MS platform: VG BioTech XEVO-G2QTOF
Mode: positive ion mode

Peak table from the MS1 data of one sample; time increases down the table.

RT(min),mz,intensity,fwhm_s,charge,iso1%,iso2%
4.07,607.146,2.9e2,2,-,-,-
4.07,837.288,1.8e2,4,-,-,-
4.07,583.221,1.7e2,3,-,-,-
4.08,301.033,4.1e2,6,-,-,-
4.08,130.011,1.5e2,3,-,-,-
4.08,355.112,1.2e2,5,-,-,-
4.09,289.068,3.0e2,4,-,-,-
4.11,448.107,3.7e2,7,-,-,-
4.11,588.257,3.2e2,5,-,-,-
4.11,133.100,2.7e2,6,-,-,-
4.14,175.144,1.6e2,6,-,-,-
4.15,447.086,4.7e2,4,-,-,-
4.15,452.132,1.7e2,6,-,-,-
4.16,666.224,2.1e2,6,-,-,-
4.16,130.005,1.4e2,4,-,-,-
4.16,821.316,1.4e2,1,-,-,-
4.16,99.081,1.2e2,8,-,-,-
4.17,625.149,4.7e2,2,-,-,-
4.17,447.100,3.3e2,5,-,-,-
4.17,549.164,3.2e2,3,-,-,-
4.17,355.105,2.2e2,5,-,-,-
4.17,175.148,2.0e2,6,-,-,-
4.17,193.155,1.3e2,3,-,-,-
4.17,255.160,1.3e2,2,-,-,-
4.17,549.170,2.1e2,6,-,-,-
4.17,481.091,1.3e2,3,-,-,-
4.18,625.169,3.7e2,5,1,22,-
4.18,188.960,1.7e2,3,-,-,-
4.18,177.054,1.6e2,3,-,-,-
4.19,671.170,3.8e2,3,-,-,-
4.19,653.153,3.4e2,2,-,-,-
4.19,821.279,2.8e2,3,1,53,-
4.19,315.141,2.4e2,4,-,-,-
4.19,171.993,2.2e2,7,-,-,-
4.19,821.292,1.8e2,4,-,-,-
4.19,411.149,1.5e2,2,-,-,-
4.19,143.041,1.4e2,3,-,-,-
4.20,835.306,2.9e2,5,-,-,-
4.20,565.204,1.8e2,4,-,-,-
4.21,111.019,4.3e2,5,-,-,-
4.21,128.947,1.9e2,3,-,-,-
4.21,823.297,1.8e2,2,1,41,-
4.21,549.190,1.4e2,3,-,-,-
4.21,563.196,1.4e2,7,-,-,-
4.21,177.123,1.4e2,3,-,-,-
4.21,648.231,1.3e2,5,-,-,-
4.21,153.128,1.3e2,4,-,-,-
4.22,613.186,3.8e2,4,-,-,-
4.22,582.219,3.3e2,4,1,55,-
4.22,199.989,1.4e2,5,-,-,-
4.22,667.222,1.3e2,3,-,-,-
4.22,565.227,1.9e2,5,-,-,-
4.22,836.299,1.8e2,4,-,-,-
4.22,163.109,1.7e2,4,-,-,-
4.22,205.121,1.5e2,3,-,-,-
4.23,233.117,2.8e2,6,-,-,-
4.23,509.178,2.3e2,3,-,-,-
4.23,215.104,1.5e2,7,-,-,-
4.24,169.978,2.9e2,11,-,-,-
4.24,666.213,1.9e2,9,-,-,-
4.24,225.151,1.5e2,10,-,-,-
4.24,648.193,1.4e2,4,-,-,-
4.24,182.984,1.3e2,3,-,-,-
4.25,652.235,4.6e2,5,-,-,-
4.25,110.019,3.5e2,7,-,-,-
4.25,98.985,1.4e2,4,-,-,-
4.28,130.006,2.1e2,18,-,-,-
4.28,235.135,1.6e2,3,-,-,-
4.29,591.160,2.5e2,6,-,-,-
4.29,555.186,2.2e2,4,-,-,-
4.29,695.300,2.1e2,4,-,-,-
4.29,493.183,2.0e2,6,-,-,-
4.29,763.168,1.3e2,2,-,-,-
4.30,151.110,2.9e2,5,-,-,-
4.30,147.042,1.4e2,6,-,-,-
4.30,547.198,1.3e2,4,-,-,-
4.31,291.088,2.8e2,5,-,-,-
4.31,341.136,2.5e2,3,-,-,-
4.31,139.111,1.3e2,4,-,-,-
4.32,137.097,1.8e2,3,-,-,-
4.32,110.015,1.7e2,3,-,-,-
4.32,149.932,1.5e2,6,-,-,-
4.32,547.206,1.4e2,6,-,-,-
4.32,841.333,1.4e2,6,-,-,-
4.32,141.954,1.3e2,3,-,-,-
4.33,171.998,1.7e2,4,-,-,-
4.34,110.023,1.9e2,5,-,-,-
4.34,565.152,4.0e2,3,-,-,-
4.34,650.230,3.5e2,2,-,-,-
4.34,655.169,2.5e2,3,-,-,-
4.34,648.207,2.2e2,4,-,-,-
4.34,595.166,2.1e2,8,-,-,-
4.34,205.087,2.0e2,4,-,-,-
4.35,511.200,3.8e2,4,-,-,-
4.35,405.126,3.7e2,5,-,-,-
4.35,705.217,3.2e2,8,-,-,-
4.35,169.973,2.4e2,6,1,16,-
4.35,149.131,2.4e2,7,-,-,-
4.35,141.094,2.4e2,10,-,-,-
4.35,207.142,2.3e2,10,-,-,-
4.35,610.177,2.2e2,3,-,-,-
4.35,706.232,1.7e2,9,-,-,-
4.35,596.204,1.4e2,2,-,-,-
4.36,186.957,3.6e2,3,-,-,-
4.36,221.154,1.4e2,10,-,-,-
4.37,563.199,3.9e2,3,-,-,-
4.37,112.021,2.9e2,5,-,-,-
4.37,652.242,2.1e2,4,-,-,-
4.37,688.282,2.0e2,3,-,-,-
4.37,393.187,1.8e2,4,-,-,-
4.38,620.263,2.2e2,5,-,-,-
4.38,182.982,1.7e2,7,-,-,-
4.38,582.213,1.3e2,6,-,-,-
4.39,141.089,2.9e2,8,-,-,-
4.39,411.173,1.3e2,6,-,-,-
4.39,179.105,1.2e2,4,-,-,-
4.39,397.150,1.2e2,5,-,-,-
4.42,606.270,4.6e2,7,-,-,-
4.42,606.246,2.5e2,4,-,-,-
4.42,151.114,2.1e2,7,-,-,-
4.42,551.097,2.0e2,7,-,-,-
4.42,143.041,1.6e2,7,-,-,-
4.43,931.165,4.0e2,4,-,-,-
4.43,448.217,2.9e2,4,-,-,-
4.43,128.950,2.5e2,16,-,-,-
4.43,674.262,1.4e2,7,-,-,-
4.44,744.744,3.0e2,7,-,-,-
4.44,169.979,2.8e2,4,-,-,-
4.44,744.527,2.1e2,3,-,-,-
4.44,109.101,1.8e2,4,-,-,-
4.44,745.352,1.5e2,4,-,-,-
4.45,744.942,4.0e2,5,-,-,-
4.45,837.285,1.9e2,11,-,-,-
4.45,527.189,1.8e2,11,-,-,-
4.45,102.036,1.3e2,15,-,-,-
4.45,500.208,1.3e2,3,-,-,-
4.47,930.677,1.6e2,9,-,-,-
4.47,211.133,1.6e2,9,-,-,-
4.47,184.987,1.4e2,8,-,-,-
4.49,355.104,1.7e2,7,-,-,-
4.49,509.178,1.7e2,8,-,-,-
4.49,182.986,1.6e2,7,-,-,-
4.49,155.106,1.3e2,8,-,-,-
4.50,130.966,3.5e2,31,-,-,-
4.50,664.204,2.0e2,6,-,-,-
4.50,147.930,1.6e2,12,-,-,-
4.50,689.243,1.6e2,10,-,-,-
4.51,664.219,3.4e2,7,-,-,-
4.51,163.041,3.3e2,6,-,-,-
4.51,173.128,2.7e2,8,-,-,-
4.51,620.250,2.2e2,8,-,-,-
4.51,618.237,1.9e2,5,-,-,-
4.55,777.277,3.0e2,7,-,-,-
4.55,631.192,2.9e2,7,-,-,-
4.55,135.079,2.6e2,6,-,-,-
4.55,393.183,2.4e2,6,-,-,-
4.55,660.250,1.4e2,8,-,-,-
4.58,563.199,3.1e2,7,-,-,-
4.58,186.957,2.4e2,9,-,-,-
4.58,253.148,2.2e2,8,-,-,-
4.58,287.053,2.0e2,7,-,-,-
4.58,447.215,2.0e2,3,-,-,-
4.59,727.186,4.0e2,3,-,-,-
4.59,387.142,1.6e2,4,-,-,-
4.59,113.965,1.5e2,6,-,-,-
4.59,509.191,1.2e2,8,-,-,-
4.60,707.217,2.2e2,5,-,-,-
4.60,301.073,1.8e2,5,-,-,-
4.60,579.195,1.7e2,6,-,-,-
4.60,195.137,1.6e2,4,-,-,-
4.60,121.097,1.3e2,13,-,-,-
4.60,680.245,1.3e2,6,-,-,-
4.60,141.960,1.3e2,13,-,-,-
4.60,181.121,1.2e2,17,-,-,-
4.61,535.117,2.5e2,7,-,-,-
4.61,608.286,2.5e2,4,-,-,-
4.61,167.107,1.3e2,2,-,-,-
4.62,169.979,2.4e2,3,-,-,-
4.62,569.156,1.9e2,2,-,-,-
4.62,566.210,1.7e2,3,-,-,-
4.62,483.233,1.3e2,4,-,-,-
4.62,182.986,1.5e2,6,-,-,-
4.62,608.312,1.3e2,2,-,-,-
4.62,545.209,1.2e2,12,-,-,-
4.63,449.226,1.8e2,6,-,-,-
4.63,188.960,1.6e2,2,-,-,-
4.63,519.211,1.4e2,3,-,-,-
4.63,197.116,1.3e2,4,-,-,-
4.63,609.291,2.1e2,2,-,-,-
4.63,184.985,1.7e2,6,-,-,-
4.64,171.993,2.2e2,3,-,-,-
4.64,706.255,2.1e2,4,-,-,-
4.64,143.038,1.6e2,6,-,-,-
4.64,211.133,1.6e2,6,-,-,-
4.64,109.101,1.3e2,1,-,-,-
4.64,128.953,2.3e2,4,-,-,-
4.64,535.104,1.8e2,4,-,-,-
4.64,495.199,1.6e2,2,-,-,-
4.64,149.928,1.5e2,2,-,-,-
4.64,465.186,1.2e2,4,-,-,-
